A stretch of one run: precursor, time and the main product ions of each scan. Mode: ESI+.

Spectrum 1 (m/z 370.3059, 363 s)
81.0770	70
85.0344	999
109.1057	69
119.0900	94
121.1054	97
133.1065	73
144.1051	111
145.1079	68
149.1367	71
209.1936	64
213.1716	69
268.2664	211
311.2233	112
355.2646	292

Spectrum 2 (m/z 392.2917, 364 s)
85.0342	999
91.0605	83
93.0741	77
105.0752	130
107.0894	123
119.0912	182
133.0714	110
133.1052	121
144.1057	167
145.1069	99
147.1227	91
183.0689	203
203.1834	83
333.2084	162

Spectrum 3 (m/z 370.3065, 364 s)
85.0342	999
95.0905	62
109.1067	112
121.1075	67
135.1209	108
144.1062	259
151.0797	65
159.1219	69
191.1855	61
199.1539	67
268.2657	59
311.2235	143
351.3115	146
355.2681	187

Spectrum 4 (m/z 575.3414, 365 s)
116.0754	54
124.1175	80
158.1014	81
172.1203	121
206.1031	82
229.1585	106
271.1839	999
272.1870	193
299.1783	562
300.1825	101
319.1859	279
320.1882	78
347.1826	110
412.2639	131

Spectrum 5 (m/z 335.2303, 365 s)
81.0759	35
95.0919	39
105.0764	46
109.1083	38
121.1080	49
133.1061	45
135.1228	42
145.1019	33
149.1362	56
151.0796	999
152.0833	129
165.0956	34
191.1091	146
205.1263	48

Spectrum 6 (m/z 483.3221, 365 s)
85.0340	605
93.0755	285
121.1064	408
135.1203	295
149.1015	685
184.0781	591
199.9987	318
305.2491	614
333.2394	326
460.2073	739
465.3001	419
478.2112	999
479.2200	400
481.2951	515

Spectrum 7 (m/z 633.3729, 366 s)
85.0340	999
95.0899	203
119.0912	209
122.0314	244
130.0903	707
131.0914	269
144.1059	639
145.1072	216
148.1013	222
164.0422	285
274.1123	408
411.2547	373
456.3118	236
563.3787	366

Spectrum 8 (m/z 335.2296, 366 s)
123.0850	103
135.1212	70
151.0797	999
152.0842	148
177.0940	54
191.1102	158

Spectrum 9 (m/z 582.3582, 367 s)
146.0643	999
147.0696	127
147.1217	30
161.1369	33
162.0587	112
174.0588	617
175.0605	72
190.0561	39
192.0695	657
193.0723	114
208.0629	64
337.2487	34
355.2668	103
356.2705	48

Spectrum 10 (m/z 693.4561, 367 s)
131.0753	108
621.4199	999
622.4218	358
623.4291	86

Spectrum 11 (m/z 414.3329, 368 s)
95.0905	999
107.0908	391
109.1066	954
119.0892	334
123.1213	367
137.1377	379
145.1060	347
147.1208	292
151.0793	301
161.1371	353
175.1511	282
193.1996	427
211.2092	378
395.2931	319

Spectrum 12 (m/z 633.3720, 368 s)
85.0342	829
121.1062	421
122.0308	392
130.0920	975
131.0890	596
143.0900	398
144.1056	983
159.1192	456
164.0400	366
374.2240	424
411.2505	578
536.2368	419
563.3803	999
631.3882	485

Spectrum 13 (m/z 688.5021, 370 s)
103.0803	145
117.0965	89
131.0746	999
132.0779	54
175.1391	71
189.1160	139
247.1597	49
305.1982	37
335.2240	31
621.4200	224
688.4925	66

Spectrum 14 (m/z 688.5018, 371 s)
103.0809	107
117.0962	132
131.0750	999
132.0747	62
175.1377	60
189.1174	140
233.1783	43
247.1596	56
277.2228	36
357.2821	320
358.2819	112
415.2814	34
621.4208	261
688.4921	49

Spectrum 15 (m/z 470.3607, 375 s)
85.0338	999
95.0914	135
109.1057	159
121.1063	227
135.1218	403
144.1071	371
147.1222	224
149.1377	154
165.0948	215
175.1523	130
259.2102	143
277.2189	706
361.2410	135
379.2513	225

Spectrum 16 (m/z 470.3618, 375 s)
81.0754	136
85.0343	999
95.0917	120
109.1062	123
121.1066	234
123.1203	122
133.1054	130
135.1215	256
144.1060	167
147.1208	122
159.1226	121
161.1377	136
165.0961	209
277.2209	431

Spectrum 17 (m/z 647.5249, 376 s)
95.0896	37
109.1062	57
123.1218	36
135.1217	40
137.1366	55
161.1380	34
243.2139	54
261.2254	225
279.2353	999
280.2393	210
297.2455	361
298.2474	69
315.2536	50
357.2820	48

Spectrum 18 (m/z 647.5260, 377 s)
81.0764	31
95.0904	62
109.1057	57
121.1068	36
123.1217	69
135.1218	44
161.1369	35
243.2144	62
261.2244	232
262.2264	44
279.2353	999
280.2390	191
297.2458	243
298.2481	67

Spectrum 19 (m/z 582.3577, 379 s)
146.0643	999
147.0681	101
174.0591	654
175.0628	67
192.0697	934
193.0727	94
213.1678	32
245.1574	52
337.2525	41
355.2663	700
356.2691	198

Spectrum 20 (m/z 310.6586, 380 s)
123.0496	237
184.0117	90
186.0286	134
202.0224	173
220.0327	217
222.0459	181
230.0125	147
238.0419	404
240.0562	299
248.0270	520
266.0360	999
267.0413	165
284.0470	136
293.2150	105

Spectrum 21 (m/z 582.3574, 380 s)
146.0647	999
147.0678	97
174.0592	631
175.0620	71
192.0695	879
193.0727	99
245.1569	45
355.2656	730
356.2697	205

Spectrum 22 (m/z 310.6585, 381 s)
123.0485	224
159.1214	157
186.0268	126
202.0224	195
204.0389	131
220.0328	250
222.0468	210
230.0156	127
238.0429	486
240.0573	313
248.0265	553
266.0364	999
267.0414	123
284.0460	162

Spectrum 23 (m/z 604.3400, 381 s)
146.0648	35
192.0689	34
214.0512	999
215.0539	104
355.2646	66
356.2669	33
357.2739	31
413.2682	391
414.2728	80
431.2775	40

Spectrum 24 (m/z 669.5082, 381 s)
117.0956	262
131.0753	117
135.1208	100
175.1379	100
184.0769	196
189.1176	128
192.0696	142
293.2141	133
355.2689	147
620.2847	234
621.3009	136
666.4608	180
667.3652	131
667.4747	999

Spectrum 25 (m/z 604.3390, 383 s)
147.1229	36
165.0956	35
174.0604	34
192.0716	58
193.0711	35
214.0516	999
215.0560	107
356.2697	36
413.2688	424
414.2735	162
431.2769	48

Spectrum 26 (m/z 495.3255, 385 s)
104.1120	170
131.0750	235
165.0949	999
166.0995	231
173.1382	174
184.0794	474
201.0995	238
205.1234	195
327.1947	324
333.2440	267
411.2474	180
461.2899	439
461.7966	183
477.2994	210

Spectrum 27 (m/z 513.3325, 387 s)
329.1770	44
413.2304	103
414.2359	30
493.2943	203
494.2922	61
495.3086	46
511.3049	999

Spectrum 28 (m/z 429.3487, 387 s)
107.0907	137
109.1064	187
131.0898	134
133.1063	161
145.1064	313
147.1215	266
159.1202	255
161.1377	210
199.1517	129
213.1676	219
255.2135	183
303.2338	214
411.3280	999
412.3325	323

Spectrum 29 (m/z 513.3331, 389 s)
184.0766	31
493.2928	154
494.2986	67
496.3387	31
510.2921	81
511.3055	999

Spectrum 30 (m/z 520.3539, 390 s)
86.1017	53
104.1121	237
125.0045	61
184.0775	999
185.0809	63
258.1135	31
502.3305	37

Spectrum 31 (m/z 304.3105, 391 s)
81.0747	35
91.0597	999
92.0625	83
133.1085	34
135.1233	52
147.1210	39
156.0426	34
171.1224	35
212.2415	768
213.2440	77
284.2996	70

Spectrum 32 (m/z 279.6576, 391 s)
81.0755	145
86.1013	163
104.1123	475
112.9966	151
125.0051	299
131.0056	224
154.9475	205
162.9525	195
180.9615	263
184.0774	999
198.9710	358
210.9714	161
216.9820	392
228.9854	202

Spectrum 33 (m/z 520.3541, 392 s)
86.1023	48
104.1120	255
125.0050	65
184.0773	999
185.0810	59
258.1123	30
502.3302	36

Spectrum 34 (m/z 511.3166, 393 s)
95.0911	81
110.0653	87
121.1049	130
135.1216	90
151.1207	107
161.1369	91
165.0961	214
184.0799	79
337.2754	89
369.2122	204
395.2530	88
493.2942	689
494.2975	213
509.2896	999

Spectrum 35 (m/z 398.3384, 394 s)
81.0748	123
85.0339	999
95.0902	107
107.0898	118
109.1068	137
119.0915	95
133.1054	82
135.1197	121
144.1064	212
147.1213	117
151.0801	181
159.1207	133
201.1681	109
339.2522	127

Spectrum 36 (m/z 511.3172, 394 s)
121.1060	205
151.0791	176
151.1163	121
165.0949	367
184.0766	278
205.1222	128
369.2086	509
395.2538	217
493.2948	922
494.2971	348
495.3138	116
496.3029	113
509.2908	999

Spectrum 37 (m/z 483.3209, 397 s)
131.0767	177
147.1192	124
201.1684	177
231.1760	103
308.2973	737
309.3022	213
411.3291	112
446.2924	477
446.7891	157
463.2811	257
464.2823	166
465.2962	116
480.2924	128
481.2980	999

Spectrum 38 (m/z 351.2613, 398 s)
119.0901	93
123.0494	108
151.0436	83
179.0387	187
325.2196	115
349.2375	999

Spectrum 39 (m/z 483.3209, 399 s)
95.0920	45
119.0922	40
131.0760	57
145.1052	49
159.1204	36
175.1489	45
193.0838	35
308.2983	999
309.3039	353
310.3057	46
446.2897	123
446.7899	71
463.2888	36
481.2952	209

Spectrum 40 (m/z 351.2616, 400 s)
81.0755	86
95.0901	50
123.0492	999
131.0878	43
137.0634	58
151.0452	69
161.1366	42
163.0856	54
167.0400	44
197.0481	77
305.2436	76
333.2430	202
349.1969	49
349.2352	284

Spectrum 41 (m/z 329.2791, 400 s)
81.0754	897
93.0760	683
95.0910	913
107.0906	359
109.1062	999
121.1064	582
123.1213	421
131.0896	280
133.1051	329
135.1223	459
147.1212	291
149.1366	320
161.1371	363
261.2263	418

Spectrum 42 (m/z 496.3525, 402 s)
86.1014	62
104.1120	252
125.0047	71
184.0773	999
185.0812	61
313.2790	51
478.3308	34

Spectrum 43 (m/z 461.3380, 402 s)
109.1054	55
121.1058	47
133.1059	65
135.1220	97
147.1223	44
151.0800	999
152.0835	97
159.1214	44
161.1368	71
165.0965	62
177.0960	94
189.1320	59
191.1096	222
205.1254	142

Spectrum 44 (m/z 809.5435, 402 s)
103.0785	130
131.0752	673
483.3143	335
737.5023	999
738.5081	310

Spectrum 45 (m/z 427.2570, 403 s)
85.0334	843
95.0912	131
109.1057	131
122.0327	242
123.1209	158
133.1046	159
144.1064	212
145.1041	162
147.1219	217
151.0801	395
159.1213	161
161.1375	145
424.3434	999
425.3472	503

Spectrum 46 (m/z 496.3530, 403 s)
86.1023	60
104.1120	225
125.0041	69
184.0772	999
185.0803	55
258.1142	31
313.2761	47
478.3292	45

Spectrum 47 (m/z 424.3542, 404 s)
85.0337	999
95.0906	110
109.1056	77
122.0311	78
123.1212	71
133.1053	93
135.1198	77
144.1063	245
151.0801	198
165.0951	110
189.1680	116
191.1088	71
335.1918	215
353.1985	182

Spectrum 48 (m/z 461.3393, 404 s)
81.0761	118
95.0923	100
107.0915	100
109.1064	111
121.1071	149
135.1223	195
149.1008	224
149.1383	125
151.0804	999
159.1241	123
161.1354	100
165.0941	289
191.1086	252
255.2147	99

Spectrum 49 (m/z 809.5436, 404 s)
131.0738	772
133.1060	149
351.2550	205
427.3015	256
465.3380	192
483.3073	181
509.3279	169
511.3398	214
512.3314	145
513.2914	150
518.3150	236
737.5019	999
738.5070	225
807.5103	252

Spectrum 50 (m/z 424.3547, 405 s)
85.0338	999
86.0366	73
95.0921	83
109.1071	99
122.0326	77
133.1064	92
144.1060	189
151.0792	162
165.0965	79
189.1674	77
191.1099	135
317.1758	99
335.1917	309
353.2031	214

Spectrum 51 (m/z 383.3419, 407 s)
81.0755	317
95.0898	504
105.0754	379
107.0901	469
109.1068	383
133.1049	441
135.1218	358
145.1054	999
147.1213	577
157.1056	882
159.1216	959
161.1362	435
213.1686	336
365.3225	467

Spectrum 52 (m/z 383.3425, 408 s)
81.0754	555
95.0907	508
105.0749	386
107.0904	520
121.1058	407
131.0909	491
133.1057	637
135.1216	355
145.1053	967
147.1216	634
157.1064	999
159.1211	999
161.1378	441
365.3255	379

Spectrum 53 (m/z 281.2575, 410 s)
67.0607	276
81.0760	563
83.0914	405
93.0756	302
95.0909	999
97.1063	340
107.0917	437
109.1061	739
119.0910	395
121.1063	483
133.1051	363
135.1219	372
147.1214	419
149.1367	324

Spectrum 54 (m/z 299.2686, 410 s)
81.0758	628
83.0910	376
93.0749	334
95.0909	999
97.1067	466
105.0752	304
107.0907	465
109.1062	742
119.0898	370
121.1063	522
133.1060	518
135.1221	356
147.1213	496
149.1371	357

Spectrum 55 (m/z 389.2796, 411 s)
81.0742	120
97.1070	89
137.1005	103
149.1020	189
161.1391	100
165.0955	999
166.0967	136
177.0961	150
191.1092	197
203.1152	86
205.1259	163
217.1238	97
231.1376	107
371.2612	95

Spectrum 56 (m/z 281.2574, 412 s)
81.0756	713
83.0912	421
91.0596	315
93.0753	373
95.0908	999
97.1067	410
105.0753	357
107.0909	404
109.1059	553
119.0903	346
121.1063	321
133.1059	520
135.1210	272
147.1207	395

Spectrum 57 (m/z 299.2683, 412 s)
81.0757	642
83.0918	464
93.0751	414
95.0908	999
97.1062	389
107.0904	392
109.1058	636
119.0895	364
121.1061	561
133.1062	498
135.1211	516
147.1213	494
149.1358	303
161.1369	362

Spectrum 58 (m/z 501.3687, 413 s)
131.0752	75
163.0775	49
165.0959	60
187.0390	60
337.2716	220
338.2749	99
350.7442	50
371.2095	47
443.2550	79
481.2797	57
483.3405	48
498.3081	84
498.3570	129
499.3746	999

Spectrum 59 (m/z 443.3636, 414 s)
107.0910	192
109.1065	203
123.1212	149
133.1072	132
145.1051	188
149.0991	157
151.0786	250
159.1216	167
161.1352	136
165.0945	999
173.1374	147
205.1270	141
409.2685	214
425.3448	343

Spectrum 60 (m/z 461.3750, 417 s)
81.0763	103
109.1059	124
133.1055	123
135.1207	146
151.0787	349
165.0608	130
165.0950	999
166.1002	133
191.1116	308
203.1118	122
205.1248	235
231.1425	153
292.3031	430
310.3107	139

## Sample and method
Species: Mus musculus
Acquired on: impact
Preparation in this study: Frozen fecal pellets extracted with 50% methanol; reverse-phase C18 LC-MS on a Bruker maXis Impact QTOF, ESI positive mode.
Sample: treatment: Trypanosoma cruzi infection (CL+Luc); extract: 50% methanol; latitude and longitude as deposited: 32.84 N, 117.26 W; material: feces; time: day 3 post-infection; infection phase: post; health: Chagas disease (infected); method: LC-MS C18 positive ESI, maXis Impact
MassIVE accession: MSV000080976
